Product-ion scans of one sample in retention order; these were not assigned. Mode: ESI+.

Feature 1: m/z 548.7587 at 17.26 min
peak_mz,Abundance
530.480,100
276.259,60
259.238,39
531.483,35
272.260,25
277.259,19
368.245,16
273.272,7
294.209,6
518.515,5
314.260,5
260.284,5

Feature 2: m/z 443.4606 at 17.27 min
peak_mz,Abundance
261.168,100
306.810,68
308.764,24
399.271,22
423.187,22
427.174,19
425.238,18
354.171,15
344.065,14
424.212,14
262.008,13
226.949,12
374.123,12
227.246,11
258.045,10
338.017,9
426.328,9
379.024,9
357.231,9
302.263,9
271.027,9
279.116,9

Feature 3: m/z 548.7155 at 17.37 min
peak_mz,Abundance
530.473,100
276.281,60
531.457,51
259.205,44
277.283,28
272.229,26
368.307,21
518.438,13
260.201,11
273.302,8
294.313,7
519.476,5
314.203,4
310.062,4
503.371,4
532.508,4

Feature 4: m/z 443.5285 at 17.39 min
peak_mz,Abundance
261.098,100
306.794,44
308.856,31
226.875,21
374.772,19
426.277,18
385.214,15
425.277,13
314.092,13
423.246,12
424.248,12
374.150,12
406.329,11
283.203,11
399.183,11
303.225,11
381.120,10
440.178,10
287.045,8
383.229,8
403.048,8
441.319,8

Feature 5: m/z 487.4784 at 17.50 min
peak_mz,Abundance
305.131,100
413.191,28
440.862,23
471.253,21
315.169,19
442.271,19
352.733,18
189.182,16
469.294,16
470.298,15
351.959,14
217.074,14
468.291,13
340.224,12
415.286,12
467.401,12
472.254,12
441.223,11
362.183,11
459.155,11
455.428,11
268.053,11

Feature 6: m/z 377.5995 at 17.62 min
peak_mz,Abundance
293.169,100
251.139,32
307.196,28
297.208,19
253.170,17
294.185,17
283.275,13
183.116,11
269.192,10
209.107,9
279.197,8
335.193,8
185.093,8
211.165,7
199.070,7
227.199,7
265.214,7
252.186,7
213.120,7
308.195,7
311.228,6
237.062,6

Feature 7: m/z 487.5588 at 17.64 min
peak_mz,Abundance
305.103,100
339.111,33
317.177,17
441.342,16
218.854,16
443.360,14
465.027,14
306.185,14
438.307,14
417.859,14
471.450,13
452.155,12
371.054,12
377.300,11
352.798,11
385.219,11
445.334,11
420.853,11
413.137,11
160.053,10
287.121,10
460.803,10

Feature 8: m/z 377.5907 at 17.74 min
peak_mz,Abundance
293.184,100
251.109,35
307.213,22
253.147,21
294.186,20
297.240,15
183.110,14
283.195,13
227.221,13
252.109,11
237.116,10
197.115,10
308.278,8
269.241,8
311.212,8
213.140,7
279.248,7
211.072,7
209.156,6
254.132,6
223.099,6
225.147,6

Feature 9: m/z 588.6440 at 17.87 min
peak_mz,Abundance
410.315,100
411.301,33
393.285,22
375.337,8
570.358,6
313.203,6
571.352,6
299.162,6
194.038,6
311.236,6
392.274,5
365.350,5
543.229,4
251.080,4

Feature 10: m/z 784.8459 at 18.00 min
peak_mz,Abundance
413.127,100
764.547,61
504.306,54
753.147,51
487.164,50
627.117,50
737.477,49
717.649,49
738.855,43
760.864,36
759.122,36
766.460,36
759.897,35
521.054,35
764.959,35
641.459,34
752.586,31
743.279,31
770.868,31
762.334,31
599.490,29
677.647,29

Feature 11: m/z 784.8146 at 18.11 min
peak_mz,Abundance
737.547,100
520.293,70
597.493,64
765.199,60
743.054,59
722.574,58
504.224,57
599.178,56
487.168,55
751.305,53
681.266,52
748.700,51
739.468,46
722.343,46
739.312,46
599.416,45
363.335,45
752.793,44
774.680,41
413.187,41
756.838,41
741.472,39

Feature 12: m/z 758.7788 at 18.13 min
peak_mz,Abundance
601.544,100
675.834,74
747.960,73
752.523,68
734.989,67
602.473,64
718.952,60
501.210,50
574.531,49
741.288,48
738.255,46
741.797,45
664.409,45
720.743,42
746.330,40
726.040,39
503.300,39
708.992,38
738.689,37
737.386,37
737.898,36
744.509,36

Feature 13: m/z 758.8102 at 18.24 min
peak_mz,Abundance
739.384,100
748.529,95
601.583,93
712.323,92
739.044,85
710.439,80
602.609,75
665.508,72
711.516,69
738.311,69
741.441,68
721.708,64
237.209,61
737.536,59
707.452,58
630.648,55
669.300,53
737.770,52
627.897,50
730.872,49
734.776,48
502.260,48

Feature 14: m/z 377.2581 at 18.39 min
peak_mz,Abundance
293.175,100
251.176,46
253.185,24
307.183,20
294.233,18
183.080,18
297.194,15
283.192,14
213.126,14
237.132,14
209.109,13
211.120,11
279.250,10
226.141,10
252.180,10
250.119,10
199.057,9
265.094,9
197.136,9
249.149,8
336.149,8
239.191,7

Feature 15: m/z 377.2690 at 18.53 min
peak_mz,Abundance
293.151,100
251.144,77
253.236,26
332.854,23
209.141,20
197.075,17
283.297,16
297.207,15
355.812,15
307.182,15
294.183,14
183.107,14
252.103,14
237.130,12
223.121,12
279.133,12
334.823,11
357.903,11
347.994,11
249.034,11
171.202,11
185.117,10

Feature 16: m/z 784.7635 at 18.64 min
peak_mz,Abundance
724.887,100
739.671,90
597.930,87
413.107,82
765.432,80
738.469,80
751.090,78
723.595,76
665.034,76
683.735,73
738.679,73
752.032,71
593.985,71
755.784,69
771.276,69
736.455,68
727.942,68
737.391,67
736.828,67
529.440,66
759.180,65
766.693,65

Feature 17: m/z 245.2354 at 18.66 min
peak_mz,Abundance
172.960,100
120.049,13
216.988,13
170.970,9
219.809,7
238.254,6
186.223,6
215.142,5
226.194,5
217.134,4

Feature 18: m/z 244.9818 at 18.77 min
peak_mz,Abundance
172.978,100
120.067,16
217.094,11
215.073,9
201.834,8
221.858,8
203.010,8
170.965,5
196.066,5
186.164,5
219.936,4

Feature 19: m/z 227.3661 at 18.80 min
peak_mz,Abundance
183.049,100
209.012,14
186.799,6
185.957,6
183.993,6
142.897,4
171.116,4

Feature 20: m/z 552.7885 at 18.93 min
peak_mz,Abundance
361.874,100
493.724,15
492.160,15
523.785,14
455.157,14
493.296,14
492.804,13
494.936,12
362.886,11
494.298,11
507.780,9
490.990,9
521.494,9
524.159,9
523.033,9
542.674,8
509.093,8
474.721,8
513.878,8
490.343,8
523.333,7
524.620,7

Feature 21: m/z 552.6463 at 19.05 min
peak_mz,Abundance
361.869,100
524.306,30
532.862,29
542.834,27
500.692,23
519.219,23
492.186,22
517.053,22
522.266,21
549.773,21
492.556,20
491.041,18
492.854,18
494.308,18
496.742,18
531.840,17
534.991,16
543.029,16
362.837,15
484.936,14
466.241,13
213.116,13

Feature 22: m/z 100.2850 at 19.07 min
peak_mz,Abundance
100.456,100
100.654,70

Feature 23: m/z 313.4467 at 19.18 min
peak_mz,Abundance
109.118,100
257.224,69
123.144,60
152.104,55
181.096,40
239.067,33
103.071,33
295.241,31
293.929,27
122.965,26
137.074,26
237.994,25
241.053,25
285.084,24
100.990,23
104.084,21
254.897,21
131.022,20
287.709,19
256.928,18
187.084,18
308.759,17

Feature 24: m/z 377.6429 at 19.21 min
peak_mz,Abundance
293.229,100
253.162,39
211.122,37
251.188,36
199.055,35
283.197,30
159.092,30
169.104,30
171.022,29
204.835,28
362.023,27
309.235,26
171.191,25
295.365,23
185.098,23
252.209,22
247.121,22
356.740,20
278.990,20
224.209,20
318.183,19
123.116,18

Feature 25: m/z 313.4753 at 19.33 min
peak_mz,Abundance
123.090,100
257.254,97
253.071,53
239.150,53
137.108,52
299.116,44
238.155,41
186.990,39
233.865,31
111.101,30
287.241,26
238.961,25
266.990,24
149.102,22
171.960,21
135.079,21
308.678,20
265.741,20
246.147,19
231.025,19
285.874,18

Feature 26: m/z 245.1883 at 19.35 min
peak_mz,Abundance
172.968,100
120.030,67
216.978,40
225.091,28
228.113,22
219.960,20
218.860,16
243.272,14
204.955,10
222.273,9
202.865,9
199.900,8
217.262,8
109.116,6
240.022,6
134.959,6

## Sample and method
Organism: Fungi
Acquired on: amaZon X
Preparation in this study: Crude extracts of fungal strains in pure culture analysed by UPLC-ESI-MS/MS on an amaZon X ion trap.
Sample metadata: method: UPLC-ESI-MS/MS, amaZon X; setting: root endosphere isolate; material: crude extract of pure fungal culture
Dataset: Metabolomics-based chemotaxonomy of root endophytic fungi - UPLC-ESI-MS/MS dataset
